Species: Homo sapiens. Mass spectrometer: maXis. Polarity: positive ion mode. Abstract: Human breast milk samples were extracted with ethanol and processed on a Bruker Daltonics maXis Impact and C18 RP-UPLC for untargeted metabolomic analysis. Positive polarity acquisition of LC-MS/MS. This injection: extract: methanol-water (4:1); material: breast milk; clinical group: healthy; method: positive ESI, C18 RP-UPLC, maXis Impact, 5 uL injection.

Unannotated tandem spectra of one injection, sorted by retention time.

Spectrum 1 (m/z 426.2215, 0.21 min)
170.9957 15
177.0072 8
189.0075 8
201.0087 13
219.0184 20
237.0274 14
261.0276 55
279.0387 100
280.0434 8
297.0506 9

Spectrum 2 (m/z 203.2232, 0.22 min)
97.0286 100
119.0173 50
143.0183 85
145.0324 50
149.0312 67
157.0347 48
161.0303 70
173.0294 84
175.0447 51
185.0299 65

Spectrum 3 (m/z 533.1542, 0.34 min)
182.0336 18
191.0390 41
200.0442 32
263.0606 35
272.0648 47
281.0705 23
321.0518 14
344.0850 13
353.0916 50
362.0968 100

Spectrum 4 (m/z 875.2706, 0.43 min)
281.0678 2
353.0931 4
362.0962 100
363.0983 9
533.1540 13
533.6573 4

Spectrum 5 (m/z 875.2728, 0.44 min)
353.0896 4
362.0966 100
363.0980 8
364.0916 2
533.1550 12
533.6593 4

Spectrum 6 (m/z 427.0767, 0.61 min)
177.0049 25
185.0117 9
201.0043 18
207.0150 11
219.0181 16
237.0291 12
261.0286 100
279.0388 89
297.0454 12
365.1081 15

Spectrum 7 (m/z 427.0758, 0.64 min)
98.9731 14
158.9987 11
161.0125 12
177.0074 10
189.0054 20
201.0099 19
237.0271 11
261.0287 69
279.0396 100
280.0417 17

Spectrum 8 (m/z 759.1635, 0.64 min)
204.0866 19
261.0293 22
279.0386 35
321.0464 59
393.0721 29
417.0460 19
435.0557 61
483.0995 100
484.1053 20
603.1430 42

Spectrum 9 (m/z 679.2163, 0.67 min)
190.0900 6
192.1030 8
265.0689 6
274.0555 6
330.1448 6
365.1053 100
366.1056 29
435.1268 11
465.2325 8
508.1538 8

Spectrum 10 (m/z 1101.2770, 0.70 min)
365.1064 29
417.0536 13
435.0533 24
483.1033 12
603.1430 100
604.1409 17
723.1874 27
724.1895 13
759.1646 43
761.1604 13

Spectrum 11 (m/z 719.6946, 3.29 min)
102.0573 20
112.0904 20
175.1187 51
183.1476 100
199.0734 23
211.1424 36
226.1569 20
296.1307 20
382.2571 30
503.2357 21

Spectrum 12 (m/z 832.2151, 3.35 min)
133.0608 70
183.1489 48
264.0997 33
303.1089 27
750.7385 24
793.4189 92
793.7555 100
794.0905 77
794.4321 36
826.1022 29
